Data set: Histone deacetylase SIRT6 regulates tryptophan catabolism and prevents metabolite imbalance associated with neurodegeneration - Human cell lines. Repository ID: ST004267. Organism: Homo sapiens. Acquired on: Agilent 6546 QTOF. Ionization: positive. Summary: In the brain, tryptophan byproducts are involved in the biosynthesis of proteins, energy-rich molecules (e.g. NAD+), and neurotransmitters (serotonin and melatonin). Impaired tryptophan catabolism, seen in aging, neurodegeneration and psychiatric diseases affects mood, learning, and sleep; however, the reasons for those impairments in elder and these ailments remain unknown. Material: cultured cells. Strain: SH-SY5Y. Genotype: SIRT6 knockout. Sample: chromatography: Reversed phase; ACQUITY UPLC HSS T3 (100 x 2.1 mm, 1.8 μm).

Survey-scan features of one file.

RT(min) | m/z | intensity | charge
3.06 | 297.108 | 7.2e4 | 1
3.06 | 205.008 | 2.3e4 | -
3.06 | 319.089 | 1.9e4 | -
3.06 | 144.138 | 1.8e4 | -
3.06 | 293.115 | 1.7e4 | -
3.06 | 328.095 | 1.6e4 | -
3.08 | 606.919 | 1.1e5 | -
3.08 | 90.976 | 8.3e4 | -
3.08 | 138.091 | 7.0e4 | -
3.08 | 81.520 | 6.0e4 | -
3.08 | 373.207 | 4.8e4 | 1
3.08 | 402.093 | 2.6e4 | -
3.08 | 272.160 | 2.2e4 | -
3.08 | 380.111 | 1.7e4 | -
3.10 | 238.011 | 1.1e5 | -
3.10 | 259.092 | 7.4e4 | -
3.10 | 281.074 | 6.4e4 | -
3.10 | 311.123 | 6.3e4 | 1
3.10 | 127.050 | 6.2e4 | -
3.10 | 254.099 | 5.5e4 | -
3.10 | 301.474 | 5.5e4 | -
3.10 | 265.079 | 4.3e4 | -
3.10 | 158.003 | 2.7e4 | -
3.10 | 176.037 | 1.6e4 | -
3.10 | 333.105 | 1.6e4 | -
3.12 | 303.094 | 3.2e4 | -
3.12 | 59.049 | 1.8e4 | -
3.14 | 178.107 | 3.7e4 | -
3.16 | 164.074 | 6.8e4 | -
3.16 | 215.048 | 2.8e4 | -
3.16 | 350.120 | 2.7e4 | -
3.16 | 119.039 | 2.0e4 | -
3.16 | 405.008 | 2.0e4 | -
3.18 | 463.079 | 1.4e5 | 1
3.18 | 192.987 | 1.2e5 | -
3.18 | 353.019 | 1.1e5 | 1
3.18 | 338.097 | 1.0e5 | 1
3.18 | 287.061 | 9.3e4 | 1
3.18 | 144.102 | 9.1e4 | -
3.18 | 684.007 | 8.8e4 | 1
3.18 | 347.011 | 8.5e4 | 1
3.18 | 325.029 | 8.4e4 | -
3.18 | 287.073 | 7.9e4 | -
3.18 | 705.989 | 7.3e4 | 1
3.18 | 171.005 | 6.2e4 | -
3.18 | 227.995 | 6.1e4 | -
3.18 | 419.103 | 5.7e4 | -
3.18 | 435.080 | 5.1e4 | -
3.18 | 319.010 | 4.6e4 | -
3.18 | 303.038 | 4.3e4 | -
3.18 | 152.023 | 4.2e4 | -
3.18 | 156.042 | 4.0e4 | -
3.18 | 714.937 | 3.8e4 | 1
3.18 | 370.053 | 3.5e4 | -
3.18 | 727.971 | 3.2e4 | -
3.18 | 507.042 | 3.0e4 | -
3.18 | 196.045 | 3.0e4 | -
3.18 | 368.993 | 2.9e4 | -
3.18 | 360.079 | 2.8e4 | -
3.18 | 664.002 | 2.7e4 | -
3.18 | 147.113 | 2.6e4 | -
3.18 | 838.031 | 2.6e4 | -
3.18 | 150.076 | 2.5e4 | -
3.18 | 106.515 | 2.4e4 | -
3.18 | 255.041 | 2.4e4 | -
3.18 | 144.034 | 2.3e4 | -
3.18 | 860.013 | 2.2e4 | 1
3.18 | 222.029 | 2.1e4 | -
3.18 | 110.034 | 2.1e4 | -
3.18 | 229.995 | 2.0e4 | -
3.18 | 84.081 | 1.8e4 | -
3.18 | 76.039 | 1.8e4 | -
3.18 | 294.092 | 1.7e4 | -
3.18 | 116.050 | 1.7e4 | -
3.18 | 375.001 | 1.7e4 | -
3.18 | 280.092 | 1.7e4 | -
3.18 | 868.961 | 1.6e4 | -
3.18 | 457.062 | 1.6e4 | -
3.18 | 779.028 | 1.6e4 | -
3.20 | 380.148 | 5.6e4 | -
3.20 | 208.100 | 3.0e4 | -
3.20 | 288.191 | 2.8e4 | -
3.20 | 289.049 | 2.6e4 | -
3.20 | 403.229 | 2.5e4 | -
3.20 | 346.981 | 2.5e4 | -
3.20 | 413.202 | 2.0e4 | -
3.20 | 246.040 | 2.0e4 | -
3.20 | 127.028 | 1.8e4 | -
3.20 | 211.057 | 1.7e4 | -
3.20 | 197.078 | 1.7e4 | -
3.23 | 276.180 | 1.3e5 | 1
3.23 | 199.057 | 1.3e5 | -
3.23 | 133.058 | 3.6e4 | -
3.23 | 304.149 | 3.1e4 | 1
3.23 | 273.105 | 2.1e4 | -
3.23 | 215.031 | 1.9e4 | -
3.23 | 236.642 | 1.9e4 | -
3.23 | 297.466 | 1.8e4 | -
3.23 | 749.953 | 1.7e4 | -
3.23 | 490.213 | 1.6e4 | -
3.25 | 367.149 | 8.7e4 | -
3.25 | 274.164 | 8.6e4 | 1
3.25 | 279.100 | 7.1e4 | 1
3.25 | 106.026 | 2.4e4 | -
3.25 | 187.040 | 2.4e4 | -
3.25 | 389.131 | 1.7e4 | -
3.25 | 190.143 | 1.6e4 | -
3.25 | 207.058 | 1.6e4 | -
3.27 | 368.143 | 1.1e5 | 1
3.27 | 217.154 | 4.7e4 | -
3.27 | 346.160 | 4.3e4 | 1
3.27 | 198.995 | 4.2e4 | -
3.27 | 234.971 | 3.4e4 | -
3.27 | 256.953 | 2.3e4 | -
3.27 | 57.070 | 2.3e4 | -
3.27 | 235.111 | 2.2e4 | -
3.27 | 376.171 | 2.0e4 | -
3.29 | 425.202 | 5.2e4 | 1
3.29 | 267.097 | 4.5e4 | -
3.29 | 348.176 | 2.5e4 | -
3.29 | 172.956 | 2.3e4 | -
3.29 | 289.079 | 2.2e4 | -
3.29 | 65.013 | 1.9e4 | -
3.31 | 139.036 | 1.4e5 | -
3.31 | 279.134 | 4.5e4 | -
3.31 | 117.054 | 4.0e4 | -
3.31 | 161.018 | 3.3e4 | -
3.31 | 61.039 | 3.3e4 | -
3.31 | 216.626 | 3.2e4 | -
3.31 | 347.142 | 2.6e4 | -
3.31 | 321.987 | 2.5e4 | -
3.31 | 280.960 | 2.4e4 | -
3.31 | 90.507 | 2.3e4 | -
3.31 | 194.117 | 2.2e4 | -
3.31 | 140.903 | 1.7e4 | -
3.33 | 394.127 | 1.2e5 | 1
3.33 | 606.919 | 1.1e5 | 1
3.33 | 262.164 | 7.4e4 | -
3.33 | 90.976 | 7.2e4 | -
3.33 | 89.507 | 5.9e4 | -
3.33 | 408.106 | 3.9e4 | 1
3.33 | 138.906 | 3.1e4 | -
3.33 | 158.003 | 2.9e4 | -
3.33 | 578.923 | 2.5e4 | -
3.33 | 416.109 | 2.4e4 | -
3.33 | 60.044 | 2.2e4 | -
3.33 | 301.976 | 1.8e4 | -
3.33 | 246.463 | 1.7e4 | 3
3.35 | 421.174 | 5.4e4 | -
3.35 | 338.132 | 5.3e4 | -
3.37 | 367.197 | 1.3e5 | 1
3.37 | 219.134 | 7.7e4 | -
3.37 | 481.228 | 5.8e4 | 1
3.37 | 316.150 | 4.1e4 | -
3.37 | 153.138 | 3.0e4 | -
3.37 | 330.165 | 2.9e4 | -
3.37 | 673.339 | 1.6e4 | -
3.39 | 243.170 | 1.1e5 | -
3.39 | 282.142 | 1.0e5 | -
3.39 | 295.128 | 9.8e4 | 1
3.39 | 449.223 | 8.4e4 | 1
3.39 | 471.205 | 7.4e4 | -
3.39 | 226.024 | 3.7e4 | -
3.39 | 317.110 | 2.0e4 | -
3.39 | 241.116 | 1.9e4 | -
3.39 | 166.557 | 1.6e4 | -
3.41 | 150.059 | 7.0e4 | -
3.41 | 246.144 | 5.8e4 | -
3.41 | 455.069 | 5.1e4 | 1
3.41 | 746.119 | 4.7e4 | 1
3.41 | 829.190 | 4.0e4 | 1
3.41 | 717.043 | 3.7e4 | -
3.41 | 166.875 | 3.3e4 | -
3.41 | 121.077 | 3.2e4 | -
3.41 | 166.883 | 3.2e4 | -
3.41 | 268.126 | 2.7e4 | -
3.41 | 249.126 | 2.5e4 | -
3.41 | 166.802 | 2.4e4 | -
3.41 | 166.793 | 2.3e4 | -
3.41 | 189.081 | 2.3e4 | -
3.41 | 166.438 | 2.2e4 | -
3.41 | 166.454 | 2.0e4 | -
3.41 | 121.065 | 2.0e4 | -
3.41 | 144.102 | 2.0e4 | -
3.41 | 166.656 | 1.7e4 | -
3.41 | 168.028 | 1.7e4 | -
3.41 | 399.142 | 1.7e4 | -
3.41 | 887.148 | 1.7e4 | -
3.43 | 77.038 | 1.0e5 | 1
3.43 | 166.254 | 9.7e4 | 3
3.43 | 166.279 | 9.2e4 | -
3.43 | 642.129 | 8.6e4 | 1
3.43 | 289.090 | 7.8e4 | -
3.43 | 518.212 | 5.7e4 | 1
3.43 | 148.079 | 5.1e4 | -
3.43 | 534.190 | 5.1e4 | 1
3.43 | 771.231 | 5.1e4 | 1
3.43 | 739.026 | 4.9e4 | 1
3.43 | 166.888 | 3.5e4 | -
3.43 | 375.128 | 3.4e4 | 1
3.43 | 550.162 | 3.4e4 | 1
3.43 | 166.865 | 3.3e4 | -
3.43 | 258.110 | 3.1e4 | -
3.43 | 166.849 | 3.0e4 | -
3.43 | 166.841 | 2.9e4 | -
3.43 | 649.070 | 2.8e4 | 1
3.43 | 166.835 | 2.8e4 | -
3.43 | 244.025 | 2.7e4 | -
3.43 | 572.144 | 2.7e4 | 1
3.43 | 166.828 | 2.6e4 | -
3.43 | 700.087 | 2.6e4 | 1
3.43 | 166.821 | 2.6e4 | -
3.43 | 166.813 | 2.5e4 | -
3.43 | 935.034 | 2.5e4 | 1
3.43 | 454.169 | 2.5e4 | -
3.43 | 685.281 | 2.4e4 | 1
3.43 | 166.777 | 2.3e4 | -
3.43 | 168.074 | 2.2e4 | -
3.43 | 167.374 | 2.1e4 | -
3.43 | 166.760 | 2.0e4 | -
3.43 | 761.008 | 2.0e4 | -
3.43 | 168.051 | 1.9e4 | -
3.43 | 166.726 | 1.9e4 | -
3.43 | 305.064 | 1.9e4 | -
3.43 | 168.041 | 1.8e4 | -
3.43 | 166.574 | 1.8e4 | -
3.43 | 168.033 | 1.8e4 | -
3.43 | 168.016 | 1.7e4 | -
3.43 | 168.005 | 1.7e4 | -
3.43 | 79.054 | 1.7e4 | -
3.43 | 166.677 | 1.6e4 | -
3.43 | 433.087 | 1.6e4 | -
3.43 | 167.983 | 1.6e4 | -
3.43 | 167.993 | 1.6e4 | -
3.43 | 119.073 | 1.6e4 | -
3.46 | 166.244 | 1.4e5 | 2
3.46 | 195.122 | 9.8e4 | -
3.46 | 203.139 | 5.5e4 | -
3.46 | 297.180 | 4.5e4 | 1
3.46 | 166.368 | 4.0e4 | 3
3.46 | 913.052 | 3.7e4 | 1
3.46 | 105.070 | 3.3e4 | -
3.46 | 387.121 | 3.2e4 | -
3.46 | 93.070 | 2.9e4 | -
3.46 | 166.786 | 2.1e4 | -
3.46 | 233.078 | 1.8e4 | -
3.46 | 540.194 | 1.8e4 | 1
3.46 | 166.642 | 1.7e4 | -
3.46 | 166.539 | 1.7e4 | -
3.46 | 773.166 | 1.6e4 | -
3.48 | 891.070 | 5.4e4 | 1
3.48 | 166.334 | 4.5e4 | -
3.48 | 166.323 | 4.2e4 | 3
3.48 | 166.313 | 4.0e4 | -
3.48 | 166.351 | 3.5e4 | -
3.48 | 166.858 | 2.8e4 | -
3.48 | 147.113 | 2.2e4 | -
3.48 | 166.526 | 1.7e4 | -
3.48 | 166.562 | 1.7e4 | -
3.50 | 166.300 | 6.9e4 | -
3.50 | 166.290 | 6.0e4 | -
3.50 | 167.079 | 3.3e4 | -
3.50 | 166.489 | 1.9e4 | -
3.50 | 234.061 | 1.6e4 | -
3.50 | 166.713 | 1.6e4 | -
3.52 | 280.129 | 3.5e4 | -
3.54 | 725.992 | 4.4e4 | 1
3.54 | 912.308 | 1.6e4 | -
3.56 | 266.169 | 3.4e4 | -
3.56 | 101.072 | 3.2e4 | -
3.56 | 287.136 | 2.4e4 | -
3.56 | 134.096 | 2.4e4 | -
3.56 | 101.086 | 2.1e4 | -
3.58 | 138.031 | 1.2e5 | 1
3.58 | 275.042 | 6.3e4 | 1
3.58 | 231.170 | 5.9e4 | -
3.58 | 281.050 | 4.7e4 | 1
3.58 | 163.084 | 3.7e4 | -
3.58 | 476.228 | 3.7e4 | 1
3.58 | 220.060 | 2.7e4 | -
3.58 | 123.069 | 2.2e4 | -
3.58 | 190.045 | 1.7e4 | -
3.58 | 766.062 | 1.7e4 | -
3.58 | 217.154 | 1.6e4 | -
3.58 | 744.081 | 1.6e4 | -
3.60 | 174.112 | 1.2e5 | -
3.60 | 416.111 | 7.4e4 | 1
3.60 | 392.181 | 6.6e4 | 1
3.60 | 251.077 | 6.5e4 | -
3.60 | 416.156 | 5.4e4 | -
3.60 | 273.059 | 3.6e4 | -
3.60 | 151.035 | 3.0e4 | -
3.60 | 289.033 | 2.7e4 | -
3.62 | 233.149 | 1.4e5 | 1
3.62 | 231.074 | 5.8e4 | 1
3.62 | 260.160 | 5.7e4 | 1
3.62 | 192.065 | 5.0e4 | -
3.62 | 285.051 | 5.0e4 | -
3.62 | 249.084 | 4.5e4 | -
3.62 | 227.102 | 4.0e4 | -
3.62 | 428.147 | 2.6e4 | -
3.62 | 268.008 | 2.4e4 | -
3.62 | 449.223 | 2.4e4 | -
3.62 | 125.986 | 2.1e4 | -
3.62 | 245.059 | 1.9e4 | -
3.62 | 255.131 | 1.8e4 | -
3.62 | 348.169 | 1.7e4 | -
3.64 | 72.081 | 4.4e4 | -
3.64 | 421.174 | 2.2e4 | 1
3.66 | 161.018 | 7.0e4 | -
3.66 | 206.138 | 5.1e4 | -
3.66 | 185.077 | 4.9e4 | -
3.66 | 325.175 | 4.9e4 | -
3.66 | 228.120 | 4.1e4 | -
3.66 | 134.045 | 4.0e4 | -
3.66 | 510.006 | 1.7e4 | -
3.66 | 286.139 | 1.6e4 | -
3.66 | 310.176 | 1.6e4 | -
3.66 | 246.144 | 1.6e4 | -
3.69 | 231.083 | 1.0e5 | -
3.69 | 160.097 | 1.0e5 | 1
3.69 | 80.948 | 8.4e4 | -
3.69 | 90.976 | 7.2e4 | -
3.69 | 573.947 | 5.5e4 | -
3.69 | 203.052 | 4.5e4 | -
3.69 | 308.121 | 3.0e4 | 1
3.69 | 82.945 | 2.9e4 | -
3.69 | 307.083 | 2.8e4 | 2
3.69 | 197.042 | 2.8e4 | -
3.69 | 595.929 | 2.3e4 | -
3.69 | 172.956 | 2.1e4 | -
3.69 | 96.922 | 2.1e4 | -
3.69 | 198.052 | 2.0e4 | -
3.69 | 628.901 | 1.9e4 | -
3.69 | 347.101 | 1.7e4 | -
3.69 | 264.135 | 1.7e4 | -
3.69 | 138.906 | 1.6e4 | -
3.71 | 234.079 | 1.0e5 | 1
3.71 | 333.105 | 5.0e4 | -
3.71 | 152.107 | 1.9e4 | -
3.71 | 376.171 | 1.7e4 | -
3.73 | 401.189 | 9.9e4 | -
3.73 | 283.074 | 6.9e4 | -
3.73 | 399.173 | 3.5e4 | -
3.73 | 194.048 | 2.6e4 | -
3.73 | 429.160 | 1.9e4 | -
3.73 | 527.231 | 1.7e4 | -
3.75 | 189.123 | 9.8e4 | 1
3.75 | 335.180 | 2.5e4 | 1
3.75 | 552.215 | 1.9e4 | -
3.77 | 771.076 | 8.7e4 | 1
3.77 | 408.233 | 3.5e4 | -
3.77 | 315.063 | 2.2e4 | -
3.77 | 210.196 | 2.0e4 | -
3.77 | 367.170 | 1.9e4 | -
3.77 | 147.113 | 1.8e4 | -
3.79 | 376.193 | 1.3e5 | 1
3.79 | 780.024 | 1.1e5 | 1
3.79 | 202.107 | 9.8e4 | 1
3.79 | 493.147 | 8.9e4 | 1
3.79 | 727.112 | 7.9e4 | 1
3.79 | 746.266 | 7.7e4 | 1
3.79 | 150.049 | 7.5e4 | 2
3.79 | 990.186 | 6.9e4 | 1
3.79 | 696.285 | 6.5e4 | 1
3.79 | 158.035 | 6.2e4 | 2
3.79 | 239.091 | 6.1e4 | 2
3.79 | 59.049 | 5.7e4 | -
3.79 | 146.165 | 5.6e4 | -
3.79 | 220.326 | 5.5e4 | -
3.79 | 999.133 | 5.3e4 | -
3.79 | 463.187 | 4.2e4 | 1
3.79 | 425.165 | 4.2e4 | 1
3.79 | 231.102 | 4.0e4 | 2
3.79 | 521.147 | 3.9e4 | 1
3.79 | 184.096 | 3.5e4 | -
3.79 | 680.308 | 3.4e4 | 1
3.79 | 90.055 | 3.3e4 | -
3.79 | 461.511 | 3.2e4 | -
3.79 | 247.077 | 2.9e4 | -
3.79 | 135.101 | 2.8e4 | -
3.79 | 220.361 | 2.7e4 | -
3.79 | 220.341 | 2.6e4 | -
3.79 | 117.091 | 2.6e4 | -
3.79 | 740.255 | 2.3e4 | -
3.79 | 987.357 | 2.2e4 | 1
3.79 | 712.257 | 2.1e4 | -
3.79 | 366.186 | 2.0e4 | -
3.79 | 156.042 | 2.0e4 | -
3.79 | 453.135 | 1.8e4 | -
3.79 | 152.128 | 1.7e4 | -
3.79 | 461.475 | 1.7e4 | -
3.79 | 142.561 | 1.7e4 | -
3.79 | 461.561 | 1.6e4 | -
3.79 | 718.266 | 1.6e4 | -
3.79 | 515.130 | 1.6e4 | -
3.79 | 762.239 | 1.6e4 | -
3.81 | 505.173 | 1.3e5 | 1
3.81 | 142.060 | 6.7e4 | -
3.81 | 802.005 | 4.1e4 | 1
